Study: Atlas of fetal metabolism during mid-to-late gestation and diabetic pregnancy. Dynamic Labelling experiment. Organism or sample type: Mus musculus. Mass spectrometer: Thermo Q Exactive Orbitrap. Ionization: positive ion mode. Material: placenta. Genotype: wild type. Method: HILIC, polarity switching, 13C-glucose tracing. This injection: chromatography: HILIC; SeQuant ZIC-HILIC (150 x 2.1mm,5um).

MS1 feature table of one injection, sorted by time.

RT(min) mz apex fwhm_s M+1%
19.76 332.1611 3.1e3 23 -
19.76 440.8742 2.8e3 39 -
19.82 140.9713 4.4e4 392 -
19.82 322.9045 5.0e3 39 -
19.82 162.9531 4.5e3 43 -
19.82 195.1379 4.3e3 215 -
19.82 146.1174 3.4e3 56 -
19.87 445.1190 3.4e3 23 -
19.87 197.1169 3.0e3 30 -
19.87 78.9562 2.7e3 46 -
19.92 236.0811 6.3e3 312 -
19.92 181.9385 3.4e3 56 -
19.92 240.9181 3.4e3 39 -
19.92 159.0763 3.1e3 63 -
19.98 200.9383 4.1e3 46 -
19.98 198.0791 3.8e3 46 -
19.98 202.9338 3.6e3 26 -
20.04 400.8819 1.2e4 353 -
20.04 594.8064 4.3e3 82 -
20.04 183.1380 3.4e3 33 -
20.04 165.0908 3.2e3 69 -
20.09 79.0240 1.0e4 95 -
20.09 356.8910 5.6e3 239 -
20.09 223.1686 3.0e3 33 -
20.15 95.0608 1.1e5 33 -
20.15 119.0397 5.8e4 183 -
20.15 283.1743 2.8e3 26 -
20.20 88.0761 9.5e4 53 -
20.20 195.9825 7.1e3 216 -
20.20 353.9203 6.4e3 289 -
20.20 220.1817 5.3e3 551 -
20.20 112.1085 4.3e3 43 -
20.20 133.1011 4.3e3 154 -
20.20 163.0388 4.2e3 136 -
20.20 516.8304 3.1e3 30 -
20.26 212.0615 5.9e3 89 -
20.26 209.0597 3.6e3 79 -
20.26 294.0556 3.4e3 59 -
20.26 187.0965 2.9e3 20 -
20.26 135.0764 2.9e3 26 -
20.26 313.9331 2.7e3 17 -
20.31 79.0193 1.0e4 20 -
20.31 690.7948 8.1e3 283 -
20.31 471.8823 4.3e3 79 -
20.31 156.1382 3.5e3 105 -
20.31 194.1368 3.1e3 13 -
20.31 250.9995 2.6e3 56 -
20.37 378.8996 2.5e4 275 -
20.37 194.0980 9.7e3 187 -
20.37 112.0758 7.4e3 76 -
20.37 204.1227 4.9e3 256 -
20.37 498.8470 4.4e3 40 -
20.37 368.8944 4.3e3 33 -
20.37 206.0668 3.6e3 134 -
20.42 95.0607 1.1e5 20 -
20.42 128.0818 7.0e3 741 -
20.42 171.1088 4.8e3 72 -
20.42 88.0220 3.7e3 30 -
20.42 218.9363 3.6e3 128 -
20.48 375.9365 2.0e4 306 -
20.48 182.0845 6.6e3 303 -
20.48 126.0547 5.2e3 63 -
20.48 329.9546 4.6e3 99 -
20.48 129.0910 4.3e3 85 -
20.48 313.9826 4.1e3 33 -
20.48 410.0171 3.8e3 56 -
20.48 182.1174 3.7e3 99 -
20.48 445.1190 3.6e3 17 -
20.48 172.1693 3.2e3 62 -
20.53 556.8525 4.7e3 164 -
20.53 112.1163 3.9e3 43 -
20.53 275.9562 3.3e3 46 -
20.59 375.9031 1.3e4 344 -
20.59 299.9562 5.4e3 242 -
20.59 97.0400 3.7e3 33 -
20.59 199.0000 3.2e3 53 -
20.64 231.1337 5.5e3 426 -
20.69 206.0892 4.1e3 210 -
20.69 212.1213 3.9e3 26 -
20.69 212.0589 3.7e3 20 -
20.69 261.1590 3.6e3 69 -
20.75 95.0607 1.1e5 43 -
20.75 538.8380 6.7e3 236 -
20.75 377.9331 5.0e3 95 -
20.75 340.9151 4.6e3 344 -
20.75 379.8732 4.0e3 272 -
20.75 212.1385 3.6e3 43 -
20.75 140.1069 3.5e3 36 -
20.75 81.0452 3.2e3 26 -
20.80 445.1638 4.7e4 177 19
20.80 156.9901 5.0e3 108 -
20.80 344.8866 4.9e3 49 -
20.80 238.1792 3.8e3 20 -
20.80 99.0444 3.6e3 49 -
20.80 786.7806 3.6e3 40 -
20.80 171.1018 3.2e3 20 -
20.86 100.9793 3.8e3 138 -
20.91 212.1114 1.3e4 364 -
20.91 144.0428 7.9e3 300 -
20.91 187.0965 4.4e3 23 -
20.91 382.8448 4.4e3 62 -
20.91 96.0448 4.0e3 53 -
20.91 373.9444 3.9e3 26 -
20.91 222.9629 3.7e3 52 -
20.97 156.0766 1.6e4 62 -
20.97 476.8367 6.0e3 236 -
20.97 228.0060 4.0e3 46 -
20.97 300.8846 3.7e3 49 -
20.97 237.0761 3.6e3 59 -
20.97 160.9012 3.2e3 23 -
21.02 218.9484 4.7e4 388 -
21.02 142.0054 8.1e3 266 -
21.02 112.0758 6.7e3 49 -
21.02 234.0890 6.3e3 72 -
21.02 163.0388 4.8e3 33 -
21.02 366.8689 4.4e3 33 -
21.02 137.0248 4.0e3 196 -
21.02 130.1226 3.7e3 30 -
21.02 97.0400 3.7e3 33 -
21.02 152.1069 3.6e3 46 -
21.02 534.8403 3.0e3 29 -
21.02 116.1071 3.0e3 19 -
21.08 374.9026 8.6e4 357 -
21.08 278.9275 9.9e3 269 -
21.08 340.8810 4.1e3 43 -
21.08 253.1789 3.4e3 29 -
21.08 155.1177 2.8e3 16 -
21.13 296.9255 8.4e4 371 -
21.13 235.0801 6.1e4 364 -
21.13 338.8943 1.2e4 272 -
21.13 656.2510 1.1e4 108 -
21.13 212.0607 7.0e3 127 -
21.13 418.8921 5.5e3 327 -
21.13 294.0556 4.4e3 33 -
21.13 288.1435 3.3e3 66 -
21.13 184.9196 3.3e3 42 -
21.13 153.0658 3.2e3 29 -
21.13 137.0596 3.2e3 39 -
21.19 236.0724 4.0e4 353 -
21.19 200.9502 1.1e4 272 -
21.19 322.8786 5.7e3 52 -
21.19 212.1173 4.5e3 95 -
21.19 81.0259 4.4e3 171 -
21.19 447.1593 4.2e3 98 -
21.19 317.9962 3.7e3 46 -
21.24 95.0608 1.1e5 111 -
21.24 219.9826 2.4e4 327 -
21.24 240.9429 5.1e3 303 -
21.24 223.9799 5.0e3 246 -
21.24 200.9384 4.4e3 59 -
21.24 440.8744 4.1e3 46 -
21.24 116.9621 3.2e3 62 -
21.24 198.9999 2.9e3 16 -
21.29 212.0782 1.5e4 157 -
21.29 144.9929 1.2e4 323 -
21.29 278.9150 8.1e3 365 -
21.29 224.1273 4.2e3 193 -
21.29 774.7756 4.1e3 85 -
21.29 691.7926 4.1e3 36 -
21.29 439.8398 4.0e3 49 -
21.29 445.1191 3.7e3 59 -
21.29 212.1311 2.9e3 26 -
21.35 260.9427 6.1e3 180 -
21.35 195.1380 4.7e3 62 -
21.35 168.1017 3.6e3 95 -
21.35 415.8871 3.3e3 13 -
21.40 120.0237 9.9e4 313 -
21.40 494.8481 1.3e4 266 -
21.40 240.1224 2.8e3 13 -
21.46 88.0761 8.9e4 29 -
21.46 212.1032 4.5e4 151 -
21.46 212.1084 2.7e4 289 -
21.46 416.8710 1.1e4 236 -
21.46 183.1380 3.8e3 75 -
21.51 423.1819 1.5e4 134 -
21.51 687.9244 5.4e3 223 -
21.51 151.0752 4.0e3 29 -
21.51 93.0702 3.8e3 29 -
21.51 198.9297 3.7e3 23 -
21.51 173.0920 3.5e3 85 -
21.57 212.1054 6.1e4 377 -
21.57 179.9902 1.8e4 272 -
21.57 453.8708 1.5e4 193 -
21.57 376.8994 8.5e3 320 -
21.57 234.9512 8.5e3 173 -
21.57 156.9742 7.3e3 170 -
21.57 612.8168 6.7e3 279 -
21.57 173.0167 5.7e3 196 -
21.57 163.0389 4.9e3 91 -
21.57 200.1280 4.4e3 134 -
21.57 216.0948 4.4e3 170 -
21.57 298.9590 4.3e3 59 -
21.57 438.8536 3.1e3 26 -
21.62 193.0946 8.7e4 306 -
21.62 79.0241 1.1e4 85 -
21.62 221.0169 9.4e3 229 -
21.62 394.8893 5.7e3 216 -
21.62 294.0557 4.8e3 88 -
21.62 264.1587 4.5e3 223 -
21.62 372.0326 4.5e3 78 -
21.62 146.1174 4.1e3 16 -
21.62 156.9453 3.4e3 39 -
21.67 88.0762 9.0e4 42 -
21.67 352.9205 4.8e4 292 -
21.67 257.9672 3.1e4 239 -
21.67 209.0685 1.8e4 190 -
21.67 275.9431 1.2e4 249 -
21.67 312.9437 9.9e3 177 -
21.67 312.8992 9.1e3 354 -
21.67 174.9848 9.1e3 167 -
21.67 112.0756 7.5e3 26 -
21.67 235.9641 7.4e3 167 -
21.67 572.8250 7.0e3 190 -
21.67 203.0525 5.6e3 361 -
21.67 162.0759 5.5e3 460 -
21.67 496.8689 5.4e3 323 -
21.67 79.0248 5.0e3 29 -
21.67 146.0810 4.6e3 436 -
21.67 124.0969 4.6e3 213 -
21.67 438.8828 4.4e3 85 -
21.67 212.1640 4.3e3 62 -
21.67 347.9654 4.2e3 29 -
21.67 498.8470 4.1e3 78 -
21.67 147.1127 4.0e3 59 -
21.73 233.9672 1.1e5 229 -
21.73 174.0008 6.9e4 239 -
21.73 119.0397 6.9e4 154 -
21.73 311.9443 5.3e4 213 -
21.73 250.9938 1.8e4 190 -
21.73 180.0025 1.5e4 196 -
21.73 390.8764 1.2e4 289 -
21.73 234.9672 1.1e4 183 -
21.73 334.9098 1.0e4 269 -
21.73 294.9303 8.9e3 154 -
21.73 271.1429 8.4e3 121 -
21.73 450.0096 7.9e3 223 -
21.73 334.9601 6.1e3 246 -
21.73 393.9052 6.0e3 167 -
21.73 335.9440 5.8e3 233 -
21.73 105.0742 5.4e3 388 -
21.73 206.0247 3.9e3 49 -
21.73 90.0554 3.8e3 138 -
21.73 262.1431 3.6e3 78 -
21.73 258.9801 3.3e3 49 -
21.73 285.1801 3.1e3 121 -
21.73 276.9068 3.0e3 23 -
21.78 212.0812 2.5e4 196 -
21.78 251.9778 1.3e4 226 -
21.78 254.0631 7.1e3 190 -
21.78 199.9971 6.4e3 177 -
21.78 329.9546 6.0e3 91 -
21.78 228.1229 5.5e3 396 -
21.78 368.8944 4.9e3 82 -
21.78 140.0705 4.7e3 392 -
21.78 258.9665 3.8e3 59 -
21.78 213.1842 3.1e3 69 -
21.78 169.0720 2.8e3 29 -
21.84 102.0133 4.9e4 313 -
21.84 274.9935 2.7e4 229 -
21.84 452.8796 2.0e4 312 -
21.84 300.9221 1.3e4 269 -
21.84 431.8898 7.1e3 154 -
21.84 360.9017 6.8e3 203 -
21.84 290.9175 5.8e3 180 -
21.84 569.9549 5.7e3 226 -
21.84 153.1021 4.6e3 239 -
21.84 354.9175 4.1e3 216 -
21.84 277.0943 3.9e3 20 -
21.84 116.1071 3.2e3 23 -
21.84 240.1705 3.2e3 20 -
21.84 276.9327 2.9e3 23 -
21.84 227.2006 2.9e3 39 -
21.89 198.0008 5.3e4 293 -
21.89 351.9367 4.7e4 269 -
21.89 155.9901 2.9e4 210 -
21.89 256.9832 2.7e4 259 -
21.89 256.9332 2.2e4 269 -
21.89 293.9336 2.1e4 200 -
21.89 199.9802 1.1e4 213 -
21.89 346.9812 9.5e3 190 -
21.89 810.7390 6.2e3 203 -
21.89 313.9411 5.6e3 196 -
21.89 367.9106 4.3e3 68 -
21.89 199.0960 4.1e3 75 -
21.89 269.0043 3.8e3 42 -
21.89 313.9332 3.6e3 33 -
21.89 352.9711 3.1e3 46 -
21.89 117.0911 3.1e3 33 -
21.95 212.0843 6.6e4 377 -
21.95 197.0168 5.5e4 256 -
21.95 338.9071 1.4e4 262 -
21.95 554.8143 1.1e4 229 -
21.95 156.0026 8.5e3 147 -
21.95 275.9229 5.3e3 170 -
21.95 454.8709 5.0e3 219 -
21.95 410.0171 5.0e3 101 -
21.95 394.8761 4.9e3 170 -
21.95 295.9305 3.8e3 33 -
21.95 259.9641 3.7e3 98 -
21.95 102.1281 3.0e3 33 -
22.00 273.9595 3.6e4 289 -
22.00 212.0753 8.2e3 68 -
22.00 139.0293 7.1e3 164 -
22.00 278.9407 6.9e3 196 -
22.00 194.1368 5.2e3 46 -
22.00 379.8992 5.1e3 164 -
22.00 274.9590 4.8e3 154 -
22.00 215.0161 4.7e3 190 -
22.00 317.9335 4.5e3 216 -
22.00 542.8140 4.2e3 49 -
22.00 294.9179 4.0e3 59 -
22.00 175.0003 4.0e3 157 -
22.00 113.0962 3.2e3 20 -
22.00 181.9385 2.9e3 36 -
22.06 274.9436 9.3e4 293 -
22.06 215.0941 3.1e4 367 -
22.06 178.9560 1.3e4 286 -
22.06 585.9894 6.5e3 313 -
22.06 212.0639 6.3e3 62 -
22.06 316.9122 6.2e3 177 -
22.06 373.9444 5.4e3 46 -
22.06 160.9668 5.2e3 85 -
22.06 88.0398 5.2e3 419 -
22.06 313.9826 4.2e3 91 -
22.06 84.0813 4.1e3 23 -
22.06 129.1274 3.9e3 46 -
22.06 200.9385 3.8e3 52 -
22.06 130.1226 3.7e3 33 -
22.06 197.1168 3.7e3 59 -
22.06 165.0909 3.3e3 26 -
22.06 382.8755 3.1e3 23 -
22.11 212.0864 6.1e4 309 -
22.11 212.1143 8.7e3 229 -
22.11 315.9283 5.6e3 183 -
22.11 89.0714 4.3e3 137 -
22.11 116.9621 3.4e3 69 -
22.11 187.0967 3.1e3 29 -
22.16 297.9595 3.2e4 337 -
22.16 216.9533 1.0e4 160 -
22.16 242.1576 6.2e3 432 -
22.16 126.0549 4.8e3 91 -
22.16 658.7867 3.1e3 36 -
22.22 277.9570 1.1e4 180 -
22.22 178.9687 9.3e3 180 -
22.22 112.0758 8.1e3 29 -
22.22 471.8821 5.9e3 104 -
22.22 454.8554 5.0e3 183 -
22.22 282.9248 4.3e3 55 -
22.22 556.8527 3.9e3 33 -
22.22 298.9590 3.9e3 42 -
22.22 275.9564 3.1e3 43 -
22.22 175.9975 2.8e3 33 -
22.27 216.0658 1.3e4 285 -
22.27 222.9458 4.8e3 236 -
22.27 322.9044 4.4e3 56 -
22.27 188.0244 3.3e3 46 -
22.33 88.0762 8.0e4 23 -
22.33 156.9867 1.4e4 177 -
22.33 163.0292 1.3e4 213 -
22.33 148.0967 3.5e3 43 -
22.33 151.0752 3.0e3 23 -
22.33 198.0790 2.8e3 42 -
22.38 145.0187 2.3e4 259 -
22.38 353.9333 4.3e3 177 -
22.38 132.1019 4.2e3 101 -
22.38 493.8639 3.8e3 23 -
22.38 228.0061 3.5e3 39 -
22.38 99.0808 3.2e3 39 -
22.38 169.0720 2.9e3 23 -
22.44 121.0189 1.9e4 160 -
22.44 206.0668 4.2e3 33 -
22.44 156.9901 4.1e3 39 -
22.44 175.1188 3.9e3 29 -
22.44 212.1386 3.7e3 33 -
22.49 96.0239 1.1e4 213 -
22.49 100.9793 4.3e3 62 -
22.49 138.9761 3.1e3 23 -
22.49 276.9328 2.8e3 20 -
22.55 352.9368 6.0e3 283 -
22.55 171.1091 5.4e3 52 -
22.55 322.8787 4.3e3 55 -
22.55 212.0705 3.8e3 20 -
22.55 542.8140 3.8e3 29 -
22.55 379.8732 3.5e3 26 -
22.60 196.9668 3.5e4 320 -
22.60 297.9251 9.0e3 368 -
22.60 276.9405 7.2e3 293 -
22.60 78.0136 7.2e3 180 -
22.60 171.1204 4.0e3 33 -
22.60 126.0543 3.8e3 23 -
22.60 116.1071 3.6e3 46 -
22.60 146.1175 3.5e3 23 -
22.60 95.0400 3.4e3 56 -
22.60 774.7754 3.0e3 23 -
22.65 79.0197 1.2e4 20 -
22.65 162.0452 4.8e3 200 -
22.65 594.8070 3.8e3 52 -
22.71 125.0597 5.2e3 402 -
22.71 141.0657 4.0e3 95 -
22.71 284.9199 3.5e3 39 -
